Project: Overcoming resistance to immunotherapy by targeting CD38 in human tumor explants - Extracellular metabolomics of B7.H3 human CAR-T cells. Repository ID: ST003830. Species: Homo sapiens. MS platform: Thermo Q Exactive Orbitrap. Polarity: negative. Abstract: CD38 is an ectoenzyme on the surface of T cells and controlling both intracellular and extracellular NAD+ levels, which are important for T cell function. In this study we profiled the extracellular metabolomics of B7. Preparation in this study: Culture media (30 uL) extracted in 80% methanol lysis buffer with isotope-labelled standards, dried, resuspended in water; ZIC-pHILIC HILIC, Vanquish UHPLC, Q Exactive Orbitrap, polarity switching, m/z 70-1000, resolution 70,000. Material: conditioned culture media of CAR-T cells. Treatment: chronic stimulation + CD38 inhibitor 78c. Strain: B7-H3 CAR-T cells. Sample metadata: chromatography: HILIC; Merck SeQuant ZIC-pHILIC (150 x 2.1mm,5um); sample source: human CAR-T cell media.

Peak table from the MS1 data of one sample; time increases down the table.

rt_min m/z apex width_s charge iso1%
6.86 270.101 4.3e5 68 - -
6.86 306.057 4.2e5 14 - -
6.86 153.030 3.5e5 17 - -
6.89 146.082 9.4e5 15 1 9
6.89 232.924 4.1e5 5 - -
6.95 116.071 7.0e5 5 - -
6.95 357.937 3.4e5 24 - -
6.97 209.949 1.4e6 14 1 16
6.97 240.901 7.8e5 13 - -
6.97 243.899 3.9e5 14 - -
6.99 90.028 1.9e6 3 - -
6.99 275.995 3.0e5 16 - -
7.03 339.927 3.9e5 24 - -
7.05 257.986 2.5e6 21 - -
7.05 231.943 2.9e5 16 - -
7.07 201.025 1.0e6 20 - -
7.07 236.004 6.2e5 34 - -
7.09 297.990 3.6e5 21 - -
7.11 141.017 2.2e6 30 - -
7.11 217.082 6.7e5 10 - -
7.11 449.014 3.1e5 3 - -
7.11 241.082 2.9e5 3 - -
7.13 155.001 1.4e6 71 - -
7.13 364.037 1.1e6 5 - -
7.13 307.066 4.3e5 14 - -
7.15 302.051 1.6e6 7 - -
7.15 430.084 1.2e6 6 - -
7.15 295.033 1.1e6 8 - -
7.15 128.024 1.1e6 8 - -
7.15 283.085 4.2e5 3 - -
7.15 270.046 3.8e5 9 - -
7.15 365.135 3.1e5 12 - -
7.16 142.998 1.5e6 15 - -
7.16 116.067 8.2e5 9 - -
7.16 324.033 8.0e5 6 - -
7.16 408.089 6.2e5 6 - -
7.16 177.040 5.7e5 11 - -
7.16 176.056 4.9e5 6 - -
7.16 196.061 4.6e5 8 - -
7.16 109.040 3.8e5 9 - -
7.16 218.066 3.5e5 11 - -
7.16 299.113 2.8e5 9 - -
7.18 146.045 2.5e6 7 - -
7.18 231.050 2.3e6 13 - -
7.18 291.035 2.2e6 9 - -
7.18 226.083 1.9e6 6 - -
7.18 188.092 1.6e6 8 - -
7.18 246.061 1.5e6 7 - -
7.18 165.066 1.5e6 6 - -
7.18 230.103 1.2e6 8 - -
7.18 210.038 1.1e6 9 - -
7.18 103.040 9.7e5 8 - -
7.18 151.051 9.5e5 7 - -
7.18 131.009 9.0e5 5 - -
7.18 216.051 8.6e5 8 - -
7.18 329.051 8.3e5 8 - -
7.18 417.067 8.2e5 8 - -
7.18 83.014 8.1e5 8 - -
7.18 300.053 8.1e5 6 - -
7.18 439.089 8.0e5 7 - -
7.18 163.061 7.8e5 6 - -
7.18 221.066 7.6e5 8 - -
7.18 98.024 7.6e5 77 - -
7.18 156.030 7.3e5 7 - -
7.18 185.056 7.2e5 6 - -
7.18 150.067 6.5e5 8 - -
7.18 141.019 6.4e5 14 - -
7.18 247.063 6.1e5 6 - -
7.18 171.077 6.1e5 13 - -
7.18 247.045 6.1e5 11 - -
7.18 275.058 5.9e5 5 - -
7.18 214.035 5.5e5 8 - -
7.18 210.088 5.3e5 7 - -
7.18 292.082 5.2e5 6 - -
7.18 152.035 5.1e5 9 - -
7.18 377.072 5.0e5 10 - -
7.18 116.035 5.0e5 21 - -
7.18 321.091 5.0e5 5 - -
7.18 244.082 5.0e5 6 - -
7.18 73.029 4.9e5 9 - -
7.18 171.066 4.7e5 8 - -
7.18 213.040 4.5e5 9 - -
7.18 201.113 4.1e5 7 - -
7.18 387.057 3.8e5 10 - -
7.18 130.022 3.5e5 9 - -
7.18 298.055 3.5e5 7 - -
7.18 369.007 3.2e5 13 - -
7.18 301.056 3.2e5 11 - -
7.18 72.993 2.8e5 14 - -
7.20 201.040 2.5e6 9 - -
7.20 365.036 1.8e6 8 - -
7.20 168.077 1.7e6 11 - -
7.20 259.129 1.7e6 10 - -
7.20 335.061 1.5e6 14 1 18
7.20 153.066 1.5e6 9 - -
7.20 228.098 1.4e6 8 - -
7.20 273.072 1.2e6 30 - -
7.20 139.998 9.9e5 7 - -
7.20 155.046 9.3e5 8 - -
7.20 331.067 8.7e5 13 - -
7.20 293.113 7.6e5 7 - -
7.20 149.045 7.1e5 7 - -
7.20 203.019 6.6e5 8 - -
7.20 135.056 6.2e5 10 - -
7.20 155.009 6.1e5 6 - -
7.20 152.083 6.0e5 8 - -
7.20 251.003 5.9e5 6 - -
7.20 82.030 5.8e5 8 - -
7.20 217.071 5.7e5 7 - -
7.20 143.035 5.1e5 5 - -
7.20 363.056 4.9e5 5 - -
7.20 339.123 4.7e5 10 - -
7.20 199.072 4.6e5 8 - -
7.20 303.053 4.6e5 9 - -
7.20 273.061 4.6e5 11 - -
7.20 231.031 4.5e5 6 - -
7.20 172.061 4.2e5 6 - -
7.20 389.072 4.1e5 10 - -
7.20 188.056 4.1e5 11 - -
7.20 202.072 4.0e5 10 - -
7.20 212.017 3.9e5 14 - -
7.20 235.045 3.8e5 7 - -
7.20 258.097 3.6e5 7 - -
7.20 344.042 3.6e5 8 - -
7.20 271.045 3.1e5 7 - -
7.22 124.988 2.5e6 8 - -
7.22 191.030 1.1e6 10 - -
7.22 283.118 1.0e6 15 - -
7.22 203.036 8.6e5 6 - -
7.22 142.014 7.5e5 7 - -
7.22 174.016 5.2e5 6 - -
7.22 193.035 5.2e5 7 - -
7.22 178.054 4.8e5 6 - -
7.22 301.067 3.3e5 13 - -
7.22 223.045 2.8e5 9 - -
7.24 136.040 1.9e6 9 - -
7.24 277.056 1.7e6 10 - -
7.24 180.033 1.6e6 9 - -
7.24 389.083 1.4e6 6 - -
7.24 255.061 1.4e6 8 - -
7.24 383.046 1.1e6 7 - -
7.24 292.067 6.6e5 8 - -
7.24 178.072 6.2e5 10 - -
7.24 198.040 6.1e5 8 - -
7.24 158.014 5.9e5 5 - -
7.24 317.018 5.4e5 5 - -
7.24 165.991 5.3e5 11 - -
7.24 234.061 5.1e5 6 - -
7.24 140.986 4.0e5 6 - -
7.24 192.052 3.9e5 6 - -
7.24 242.066 3.3e5 9 - -
7.24 137.035 3.3e5 29 - -
7.24 232.020 2.9e5 7 - -
7.26 159.010 2.3e6 6 - -
7.26 199.024 2.0e6 9 - -
7.26 146.966 1.4e6 9 - -
7.26 229.082 1.3e6 9 - -
7.26 123.056 1.2e6 11 - -
7.26 200.020 1.1e6 9 - -
7.26 248.077 9.5e5 13 - -
7.26 245.030 9.1e5 20 - -
7.26 197.056 7.1e5 10 - -
7.26 330.063 6.6e5 7 - -
7.26 339.104 6.2e5 8 - -
7.26 407.094 5.4e5 9 - -
7.26 154.014 5.1e5 11 - -
7.26 319.040 4.5e5 8 - -
7.26 167.046 3.9e5 10 - -
7.26 154.050 3.3e5 11 - -
7.28 278.062 9.6e5 6 - -
7.28 289.056 5.8e5 11 - -
7.28 277.024 5.2e5 6 - -
7.28 171.041 3.6e5 14 - -
7.28 239.019 3.1e5 40 - -
7.28 143.107 3.0e5 25 - -
7.30 254.015 2.7e6 13 1 8
7.30 120.069 2.6e6 5 - -
7.30 159.066 2.1e6 9 - -
7.30 304.067 9.1e5 11 1 14
7.30 274.056 7.8e5 28 - -
7.30 186.077 7.4e5 10 - -
7.30 236.004 7.1e5 10 - -
7.30 229.035 5.9e5 13 - -
7.30 205.035 5.4e5 14 - -
7.30 115.076 3.8e5 24 - -
7.30 151.031 3.8e5 7 - -
7.30 114.019 2.8e5 15 - -
7.32 214.021 2.8e6 8 1 6
7.32 152.023 1.0e6 8 - -
7.32 100.985 9.3e5 10 - -
7.32 173.056 6.2e5 10 - -
7.32 187.097 5.9e5 23 - -
7.32 241.035 3.5e5 24 - -
7.32 116.060 3.5e5 7 - -
7.32 137.104 3.0e5 11 - -
7.34 161.009 1.9e6 9 - -
7.34 114.051 8.7e5 8 - -
7.34 108.020 6.2e5 10 - -
7.36 170.996 1.7e6 9 - -
7.36 114.052 8.6e5 14 - -
7.36 280.068 4.2e5 8 - -
7.36 325.042 3.9e5 10 - -
7.36 391.088 3.9e5 31 - -
7.36 89.021 3.6e5 26 - -
7.36 114.063 2.8e5 10 - -
7.37 152.995 1.0e6 9 - -
7.37 227.067 8.3e5 20 - -
7.37 263.040 8.2e5 22 - -
7.37 156.077 6.9e5 13 - -
7.37 244.045 5.2e5 10 - -
7.37 118.051 4.5e5 8 - -
7.37 212.004 4.5e5 9 - -
7.37 177.999 3.8e5 7 - -
7.37 266.029 3.7e5 8 - -
7.37 186.040 3.3e5 11 - -
7.39 319.067 9.5e5 15 1 13
7.39 100.040 6.9e5 24 - -
7.39 278.938 6.0e5 7 - -
7.39 239.140 4.1e5 32 - -
7.39 190.009 4.0e5 15 - -
7.39 203.056 4.0e5 16 - -
7.39 145.050 3.5e5 11 - -
7.39 130.998 3.5e5 13 - -
7.39 343.053 3.5e5 8 - -
7.39 242.030 3.4e5 9 - -
7.41 148.043 1.1e6 41 - -
7.41 215.837 6.0e5 9 - -
7.41 361.077 4.3e5 21 - -
7.41 142.051 3.5e5 28 - -
7.41 316.739 2.8e5 6 - -
7.43 172.957 2.7e6 36 - -
7.43 181.025 2.6e6 10 - -
7.43 232.924 1.5e6 5 - -
7.43 391.032 8.9e5 7 - -
7.43 318.063 5.1e5 7 - -
7.43 182.045 4.4e5 16 - -
7.43 217.835 3.1e5 7 - -
7.43 114.023 2.9e5 16 - -
7.45 213.051 3.4e5 17 - -
7.47 228.051 1.1e6 14 - -
7.47 293.996 1.1e6 13 - -
7.47 162.960 3.3e5 36 - -
7.49 100.985 1.1e6 64 - -
7.49 371.974 9.2e5 12 - -
7.49 201.087 4.3e5 29 - -
7.49 390.981 3.3e5 22 - -
7.49 246.081 2.8e5 16 - -
7.49 256.065 2.7e5 16 - -
7.49 460.077 2.7e5 10 - -
7.51 461.074 9.8e5 11 1 20
7.53 351.074 1.5e6 13 1 13
7.53 117.036 8.6e5 24 - -
7.53 183.077 5.6e5 17 - -
7.53 350.077 4.6e5 13 - -
7.53 201.003 4.1e5 14 - -
7.53 469.083 3.6e5 18 - -
7.53 169.098 2.9e5 76 - -
7.55 255.062 2.5e6 14 - -
7.55 303.035 1.0e6 37 1 15
7.55 187.108 6.4e5 10 - -
7.55 139.999 4.0e5 7 - -
7.55 340.052 3.8e5 16 - -
7.55 389.072 3.5e5 20 - -
7.57 249.061 2.0e6 39 - -
7.57 420.119 1.1e6 9 - -
7.57 265.056 1.1e6 17 - -
7.57 287.040 7.8e5 20 - -
7.57 169.014 7.4e5 23 - -
7.57 255.034 7.2e5 11 - -
7.57 311.040 6.9e5 31 - -
7.57 359.062 6.9e5 17 - -
7.57 453.088 6.4e5 17 - -
7.57 225.040 4.4e5 21 - -
7.57 155.035 4.1e5 33 - -
7.57 465.105 4.0e5 10 - -
7.57 180.055 3.4e5 11 - -
7.57 173.045 3.2e5 16 - -
7.57 159.029 3.2e5 17 - -
7.57 377.089 3.1e5 7 - -
7.57 279.098 2.8e5 15 - -
7.59 259.045 1.8e6 62 - -
7.59 531.115 1.5e6 14 - -
7.59 141.019 1.3e6 20 - -
7.59 237.124 9.0e5 63 - -
7.59 287.058 7.7e5 20 - -
7.59 153.019 7.4e5 21 - -
7.59 260.053 6.9e5 16 - -
7.59 333.012 6.2e5 10 - -
7.59 311.115 5.9e5 7 - -
7.59 405.104 5.2e5 13 - -
7.59 218.022 5.2e5 15 - -
7.59 183.029 4.5e5 20 - -
7.59 332.135 3.8e5 7 - -
7.59 139.051 2.9e5 52 - -
7.60 443.012 2.8e6 16 1 21
7.60 575.109 2.2e6 20 - -
7.60 163.040 1.6e6 13 1 10
7.60 354.031 1.3e6 10 1 16
7.60 399.096 9.6e5 10 1 28
7.60 364.038 9.0e5 13 - -
7.60 185.056 8.8e5 13 - -
7.60 287.051 8.6e5 20 2 33
7.60 189.090 7.9e5 10 - -
7.60 257.030 5.9e5 36 - -
7.60 586.178 5.0e5 9 - -
7.60 349.077 4.0e5 24 - -
7.60 339.110 3.7e5 10 - -
7.60 120.066 3.7e5 14 - -
7.60 440.119 3.4e5 8 - -
7.60 253.092 3.2e5 12 - -
7.60 183.041 3.2e5 29 - -
7.60 294.179 3.1e5 61 - -
7.60 320.044 3.1e5 25 - -
7.60 464.117 2.9e5 9 - -
7.60 391.000 2.9e5 12 - -
7.60 379.122 2.8e5 23 - -
7.62 216.087 1.4e6 32 1 14
7.62 252.087 1.0e6 18 - -
7.62 393.149 7.5e5 10 - -
7.62 442.016 7.1e5 15 - -
7.62 361.140 5.2e5 9 - -
7.62 530.119 4.6e5 14 - -
7.64 168.077 2.0e6 13 1 8
7.64 264.077 1.2e6 8 - -
7.64 180.059 1.0e6 12 - -
7.64 119.050 9.3e5 12 - -
7.64 180.073 8.3e5 14 - -
7.64 181.063 6.0e5 10 - -
7.64 152.035 5.5e5 15 - -
7.64 242.040 4.9e5 16 - -
7.64 189.076 4.9e5 17 - -
7.64 352.088 4.6e5 29 - -
7.64 391.154 4.5e5 12 - -
7.64 212.075 4.0e5 13 - -
7.64 291.072 3.5e5 17 - -
7.64 301.067 3.3e5 23 - -
7.64 232.063 2.9e5 17 - -
7.64 134.061 2.8e5 23 - -
7.64 116.040 2.8e5 41 - -
7.66 208.993 1.7e6 10 - -
7.66 595.097 6.3e5 21 - -
7.66 176.071 6.3e5 92 - -
7.66 203.051 4.6e5 13 - -
7.66 249.043 3.9e5 15 - -
7.66 364.947 3.6e5 10 - -
7.66 245.114 3.0e5 22 - -
7.66 520.989 3.0e5 9 - -
7.66 258.920 3.0e5 32 - -
7.66 162.056 3.0e5 41 - -
7.68 374.077 1.2e6 10 - -
7.68 304.980 8.5e5 12 - -
7.68 576.113 6.1e5 20 1 24
7.68 476.104 4.8e5 13 1 34
7.68 532.118 3.4e5 17 - -
7.68 456.131 2.8e5 7 - -
7.70 286.970 1.7e6 12 - -
7.70 233.047 1.4e6 10 1 10
7.70 495.137 9.2e5 21 1 28
7.70 170.046 7.1e5 23 - -
7.70 198.954 5.5e5 31 - -
7.70 207.996 4.2e5 10 - -
7.70 215.039 3.7e5 17 - -
7.70 227.103 2.8e5 61 - -
7.72 218.035 1.1e6 10 - -
7.72 393.092 7.7e5 9 - -
7.72 278.068 6.6e5 10 1 25
7.72 123.902 4.4e5 53 - -
7.72 178.051 4.1e5 18 - -
7.74 135.045 1.2e6 46 - -
7.74 88.040 6.6e5 13 - -
7.74 212.023 3.0e5 13 - -
7.74 328.048 2.8e5 12 - -
7.76 91.040 2.1e6 44 - -
7.76 142.014 1.3e6 30 - -
7.76 232.924 1.0e6 5 - -
7.76 154.947 9.6e5 18 - -
7.76 203.036 6.9e5 18 - -
7.76 305.032 6.2e5 16 - -
7.76 406.062 5.3e5 13 - -
7.76 80.012 3.6e5 70 - -
7.78 194.905 1.4e6 21 - -
7.78 364.000 5.6e5 13 - -
7.78 371.986 3.7e5 10 - -
7.78 224.002 3.3e5 12 - -
7.78 272.882 3.2e5 10 - -
7.78 275.088 2.7e5 41 - -
7.80 304.047 1.5e6 13 - -
7.80 405.080 6.2e5 18 - -
7.80 460.090 4.8e5 9 - -
7.82 381.078 1.5e6 31 1 16
7.82 300.039 1.3e6 53 - -
7.82 294.009 4.6e5 12 - -
7.82 364.052 4.3e5 15 - -
7.82 533.161 3.9e5 18 - -
7.82 303.051 3.8e5 13 - -
7.82 387.056 3.5e5 28 - -
7.82 360.130 3.0e5 15 - -
7.82 317.077 2.9e5 18 - -
7.82 438.093 2.8e5 26 - -
7.84 382.062 8.1e5 33 - -
